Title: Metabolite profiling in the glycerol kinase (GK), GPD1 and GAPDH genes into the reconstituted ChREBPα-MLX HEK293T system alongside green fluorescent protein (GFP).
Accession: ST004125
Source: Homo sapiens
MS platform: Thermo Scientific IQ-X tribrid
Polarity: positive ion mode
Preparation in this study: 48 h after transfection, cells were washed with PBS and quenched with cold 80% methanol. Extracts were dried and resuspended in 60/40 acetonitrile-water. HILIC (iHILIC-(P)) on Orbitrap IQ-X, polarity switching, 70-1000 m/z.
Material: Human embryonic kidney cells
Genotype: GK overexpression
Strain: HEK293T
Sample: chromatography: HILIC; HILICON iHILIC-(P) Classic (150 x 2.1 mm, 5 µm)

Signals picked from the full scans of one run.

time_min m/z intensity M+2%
2.61 220.131 8.6e4 -
2.61 168.072 7.6e4 -
2.61 123.064 4.5e4 -
2.64 167.082 1.3e5 -
2.64 160.097 7.5e4 -
2.64 186.076 7.1e4 -
2.64 140.071 4.6e4 -
2.64 172.043 4.6e4 -
2.66 130.050 5.4e4 -
2.66 168.058 3.5e4 -
2.69 147.077 4.2e5 -
2.72 160.043 5.6e5 4
2.72 189.124 4.0e5 -
2.72 191.092 1.7e5 -
2.72 204.087 1.3e5 -
2.72 197.104 1.2e5 -
2.72 216.123 3.7e4 -
2.72 193.002 3.5e4 -
2.74 124.087 4.8e5 -
2.74 226.129 2.9e5 -
2.74 125.071 2.8e5 -
2.74 219.134 2.3e5 -
2.74 163.097 2.1e5 -
2.74 312.192 2.1e5 -
2.74 274.140 2.0e5 -
2.74 316.187 1.8e5 -
2.74 250.129 1.5e5 -
2.74 231.084 1.1e5 -
2.74 166.098 1.0e5 -
2.74 460.358 9.1e4 -
2.74 247.058 9.0e4 -
2.74 235.119 8.5e4 -
2.74 219.080 8.0e4 -
2.74 117.102 5.5e4 -
2.74 248.170 4.4e4 -
2.74 330.166 4.4e4 -
2.74 184.061 4.0e4 -
2.74 397.209 3.7e4 -
2.74 243.171 3.6e4 -
2.74 291.253 3.6e4 -
2.74 427.219 3.5e4 -
2.77 220.102 9.3e4 -
2.79 90.055 5.8e5 -
2.79 178.053 4.7e5 4
2.79 134.027 4.5e5 -
2.79 102.128 4.0e5 -
2.79 203.103 2.5e5 -
2.79 260.161 1.7e5 -
2.79 241.059 1.3e5 -
2.79 247.111 1.3e5 -
2.79 236.095 1.3e5 -
2.79 185.092 1.3e5 -
2.79 217.082 1.0e5 -
2.79 156.102 1.0e5 -
2.79 300.156 9.9e4 -
2.79 142.086 9.1e4 -
2.79 88.022 8.9e4 -
2.79 296.122 8.4e4 -
2.79 126.055 6.3e4 -
2.79 238.108 5.6e4 -
2.79 127.087 5.4e4 -
2.79 405.200 5.1e4 -
2.79 302.150 4.9e4 -
2.79 256.118 4.6e4 -
2.82 220.128 6.5e5 -
2.82 199.181 4.5e5 -
2.82 188.092 3.8e5 -
2.82 242.114 2.7e5 -
2.82 247.167 2.7e5 -
2.82 196.078 2.6e5 -
2.82 81.045 2.4e5 -
2.82 202.180 2.4e5 -
2.82 194.118 2.0e5 -
2.82 324.092 1.9e5 -
2.82 357.214 1.6e5 -
2.82 187.127 1.3e5 -
2.82 225.085 1.2e5 -
2.82 266.056 1.2e5 -
2.82 269.161 1.1e5 -
2.82 274.202 1.1e5 -
2.82 120.102 9.4e4 -
2.82 306.264 9.3e4 -
2.82 332.243 8.5e4 -
2.82 182.048 8.5e4 -
2.82 366.214 8.4e4 -
2.82 272.161 7.9e4 -
2.82 286.140 7.8e4 -
2.82 223.126 7.8e4 -
2.82 170.667 7.3e4 -
2.82 280.056 6.5e4 -
2.82 169.498 6.4e4 -
2.82 76.039 5.5e4 -
2.82 179.064 5.0e4 -
2.82 203.092 4.8e4 -
2.82 279.134 4.6e4 -
2.82 103.956 4.4e4 -
2.82 362.048 4.1e4 -
2.82 116.143 3.5e4 -
2.84 396.182 6.3e5 -
2.84 170.072 6.3e5 -
2.84 346.145 4.3e5 -
2.84 134.060 3.7e5 -
2.84 170.070 2.7e5 -
2.84 170.095 2.2e5 -
2.84 158.154 1.8e5 -
2.84 170.100 1.6e5 -
2.84 170.098 1.3e5 -
2.84 274.055 1.2e5 -
2.84 470.214 8.5e4 -
2.84 323.096 7.6e4 -
2.84 134.081 7.3e4 -
2.84 208.133 6.0e4 -
2.84 119.090 5.8e4 -
2.84 212.104 5.1e4 -
2.84 177.041 4.6e4 -
2.84 153.066 3.9e4 -
2.84 247.129 3.8e4 -
2.84 512.416 3.7e4 -
2.84 205.143 3.5e4 -
2.87 226.082 3.0e5 -
2.87 250.094 2.9e5 -
2.87 446.219 1.0e5 -
2.87 205.064 7.4e4 -
2.87 195.081 5.9e4 -
2.87 220.098 5.2e4 -
2.90 447.215 3.7e5 -
2.90 261.189 2.1e5 -
2.90 124.076 1.4e5 -
2.90 193.108 7.7e4 -
2.90 215.103 7.3e4 -
2.90 140.082 6.6e4 -
2.90 267.103 6.2e4 -
2.90 158.097 4.2e4 -
2.90 373.209 3.6e4 -
2.97 102.128 2.9e5 -
2.97 263.096 1.8e5 -
2.97 149.082 5.1e4 -
2.97 139.915 4.3e4 -
3.00 123.055 3.2e5 -
3.00 218.067 3.8e4 -
3.05 148.097 1.1e5 -
3.05 143.082 5.1e4 -
3.10 174.076 3.3e5 -
3.10 86.060 3.3e5 -
3.10 112.039 7.7e4 -
3.12 176.038 5.1e5 -
3.12 90.055 4.8e5 -
3.12 99.055 2.2e5 -
3.12 258.170 1.5e5 -
3.12 132.066 1.5e5 -
3.12 100.112 1.3e5 -
3.12 113.071 7.5e4 -
3.12 321.060 7.4e4 -
3.12 208.133 6.3e4 -
3.12 334.082 4.1e4 -
3.12 415.212 3.6e4 -
3.15 216.123 6.6e4 -
3.15 148.043 6.1e4 -
3.15 193.002 3.6e4 -
3.17 137.046 3.8e5 -
3.20 144.138 4.4e4 -
3.25 74.060 8.7e4 -
3.25 182.056 5.3e4 -
3.32 154.061 6.7e4 -
3.34 206.118 5.5e5 -
3.34 272.186 2.4e5 -
3.34 102.128 2.1e5 -
3.34 304.212 7.5e4 -
3.34 110.060 6.1e4 -
3.34 212.102 4.8e4 -
3.34 286.104 4.4e4 -
3.34 302.197 4.0e4 -
3.37 187.097 7.5e4 -
3.42 102.128 2.1e5 -
3.42 283.104 9.2e4 -
3.44 83.060 3.1e5 -
3.44 220.108 2.9e5 -
3.44 151.062 2.0e5 -
3.44 246.155 1.9e5 -
3.44 246.159 1.7e5 -
3.47 249.179 3.9e4 -
3.49 230.085 3.4e5 -
3.49 246.182 2.3e5 -
3.49 485.171 2.1e5 -
3.49 469.197 1.5e5 -
3.49 461.211 9.0e4 -
3.49 226.144 5.8e4 -
3.49 339.122 5.1e4 -
3.49 221.133 4.3e4 -
3.49 228.196 3.7e4 -
3.49 123.964 3.7e4 -
3.52 317.140 1.6e5 -
3.52 468.200 3.9e4 -
3.52 262.074 3.9e4 -
3.54 318.136 6.5e5 -
3.54 251.078 4.5e5 -
3.54 137.046 2.7e5 -
3.54 100.112 1.3e5 -
3.56 86.060 3.8e5 -
3.56 150.113 1.9e5 -
